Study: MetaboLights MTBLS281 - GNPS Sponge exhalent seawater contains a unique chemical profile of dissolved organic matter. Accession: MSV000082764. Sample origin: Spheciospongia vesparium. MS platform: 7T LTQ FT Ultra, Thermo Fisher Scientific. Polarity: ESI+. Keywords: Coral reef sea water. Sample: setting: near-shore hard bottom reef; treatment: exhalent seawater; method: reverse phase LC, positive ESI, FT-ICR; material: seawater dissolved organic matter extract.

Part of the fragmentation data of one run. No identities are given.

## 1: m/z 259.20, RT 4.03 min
111.9246 100
171.0874 8
172.0865 7
189.1027 10
199.9910 13
213.0209 11
214.1129 6
215.0564 4
231.1274 6
240.1917 7
241.0100 43
242.0332 21

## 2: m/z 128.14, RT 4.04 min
71.9438 8
82.9381 100
85.9563 11
100.0161 10
100.9644 13
110.0566 14
110.9186 91

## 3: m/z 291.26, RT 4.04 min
128.0319 100
201.0354 6
204.9895 5
230.0397 8
231.0673 6
232.0671 7
245.1101 17
246.1041 20
247.1558 15
248.2333 7
255.9593 7
263.0997 10
273.0420 94
274.1563 59

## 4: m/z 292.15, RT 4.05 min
128.0734 17
129.1134 6
230.1850 5
232.2152 7
246.1092 11
247.1466 5
248.1561 9
256.1070 9
264.0844 5
273.1875 4
274.1047 100
275.0995 18

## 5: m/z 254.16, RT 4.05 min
179.9625 9
192.0830 5
194.0593 11
195.0453 5
208.0449 19
209.0302 100
210.0584 9
211.0762 5
218.0819 5
222.1348 5
226.1150 7
235.0958 11
236.0724 96
237.0715 14

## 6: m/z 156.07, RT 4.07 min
83.9382 9
85.9886 13
95.9548 6
99.9867 5
109.9477 19
110.9269 5
113.8706 100
123.9844 6
127.9797 39
137.9182 85
139.0291 9

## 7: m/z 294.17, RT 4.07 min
128.1227 10
206.0903 7
208.0598 17
230.1418 6
232.0309 9
234.0619 13
248.0603 19
249.0888 10
250.1637 14
258.0742 9
266.1272 7
275.0776 11
276.0736 100
277.0538 32

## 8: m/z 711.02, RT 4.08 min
513.2807 9
520.9079 9
612.4287 8
623.3375 10
647.3222 11
657.2466 11
665.2953 12
666.1233 26
667.3132 20
675.1216 30
680.2408 9
692.0747 52
693.0773 100
694.3264 27

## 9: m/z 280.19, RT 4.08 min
136.0073 6
156.0557 5
165.0144 8
205.9643 5
218.1058 7
220.1490 12
234.1352 20
235.0065 11
236.1062 16
238.1532 7
244.1006 6
252.0519 9
262.0784 100
263.2111 28

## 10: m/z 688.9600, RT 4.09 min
566.8859 9
599.2842 12
616.9594 6
626.0125 14
627.0881 10
641.9055 8
643.1321 10
644.2986 12
648.4842 6
652.0660 12
653.0712 12
666.8428 7
669.9859 57
671.0955 100

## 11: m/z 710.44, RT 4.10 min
234.2780 10
296.3288 8
391.2620 9
395.3218 11
468.3084 9
551.6586 13
594.1528 9
620.2272 10
634.2262 14
666.1001 43
675.1942 11
689.9346 12
692.1024 100
693.3021 38

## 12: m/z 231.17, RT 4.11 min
85.9047 43
131.9693 13
149.1283 6
171.0880 15
172.0970 12
173.1146 5
185.1018 26
187.0425 13
189.2327 7
195.0935 8
196.0364 6
202.9997 15
213.0972 100
214.1761 23

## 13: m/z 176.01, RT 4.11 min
73.9712 9
116.0359 8
120.0835 5
129.9644 32
131.9906 9
133.0806 5
134.0323 10
134.9684 7
144.0345 20
147.1344 6
147.9688 37
157.0481 6
157.9863 100
159.0455 11

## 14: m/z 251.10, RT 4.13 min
178.1243 6
189.1422 10
190.2222 6
191.0069 7
204.1530 7
205.0368 17
206.1036 7
207.1883 11
208.0197 4
209.0107 4
223.0940 5
232.1194 29
233.1093 100
234.0775 11

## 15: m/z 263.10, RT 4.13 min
203.2140 7
204.1776 8
216.0817 5
217.0546 45
218.1373 10
219.0514 11
220.1365 11
221.0221 6
235.0944 8
244.2396 25
245.1365 100
246.0070 22
254.2430 5

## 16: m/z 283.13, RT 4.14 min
221.1195 5
222.0960 8
223.0562 7
224.1902 4
237.0965 20
238.0936 4
239.0798 15
247.1607 11
255.1732 5
264.1375 16
265.0844 100
266.1615 17

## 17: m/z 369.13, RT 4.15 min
305.0116 4
307.1045 5
308.0572 5
323.1212 9
324.0644 10
325.0881 9
332.1606 4
333.0929 10
334.0176 4
350.1978 32
351.0465 100
352.0917 21

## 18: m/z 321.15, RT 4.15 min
257.0756 5
259.0927 4
261.1862 4
275.0847 9
276.1597 6
277.0023 13
285.1051 6
289.0853 8
293.0642 8
303.0328 100
304.0435 31

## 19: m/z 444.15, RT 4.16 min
382.0265 8
398.1857 10
399.0479 12
400.1358 12
408.1294 14
408.8818 15
425.1606 20
426.0869 100
427.0094 43

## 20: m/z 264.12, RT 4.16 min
177.9272 6
188.1156 6
202.0867 5
204.1500 9
205.1110 8
206.0237 5
218.0459 25
220.1125 29
222.2542 6
228.1113 8
236.0843 8
246.0909 100
247.0105 14

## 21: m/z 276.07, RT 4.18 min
204.0972 6
214.1314 8
216.0010 12
217.0262 9
230.0727 23
231.1418 9
232.1063 29
234.2626 6
240.0777 17
248.0125 8
257.1475 15
258.0951 100
259.0168 22
266.9500 8

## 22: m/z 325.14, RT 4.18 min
263.0799 9
265.1303 6
268.0808 30
269.1750 25
279.2130 16
280.2262 4
281.1159 11
289.1264 8
297.1139 5
307.0757 100
308.0820 25

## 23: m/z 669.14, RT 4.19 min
386.4235 10
569.0338 5
597.1060 6
606.1802 7
607.1658 6
622.0317 5
624.2765 5
625.1435 30
632.5582 16
633.1820 21
633.9442 9
650.1798 27
651.1008 100
651.9084 13

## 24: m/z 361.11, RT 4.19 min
298.1144 7
299.2511 8
301.0083 5
315.1527 12
316.1003 15
317.1563 14
318.1079 7
324.2400 6
325.0015 12
326.0534 6
332.3165 5
342.1962 39
343.1043 100
344.0378 29

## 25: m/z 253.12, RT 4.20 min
166.0113 18
179.0490 4
190.9736 5
192.0596 7
193.1267 6
207.1005 19
208.1147 4
209.1303 7
211.0254 5
217.1586 5
225.1214 5
234.0894 23
235.1170 100
236.1058 13

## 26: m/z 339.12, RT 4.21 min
277.1696 6
278.0224 4
293.1147 12
294.0811 6
295.2173 11
303.0800 13
320.2194 14
321.1126 100
322.1262 23

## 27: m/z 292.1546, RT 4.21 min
128.0240 9
231.1787 5
233.1229 7
247.0610 9
248.1046 6
249.0365 15
257.0692 7
274.1738 95
275.1117 100
276.0591 12

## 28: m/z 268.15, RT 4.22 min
194.0397 11
208.0437 12
222.0790 18
224.1957 10
232.0629 8
240.1041 8
250.1014 100
250.9912 7

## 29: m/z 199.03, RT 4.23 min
81.0393 16
82.9772 22
85.9223 25
96.9459 19
100.0132 18
111.0729 23
121.0675 18
125.0554 15
139.0302 20
152.9867 34
157.9801 22
163.0422 16
181.0709 100
181.9456 21

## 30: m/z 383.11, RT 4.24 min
321.1767 6
323.1285 5
337.1244 13
339.2112 12
347.0613 11
365.0926 100
366.1000 13
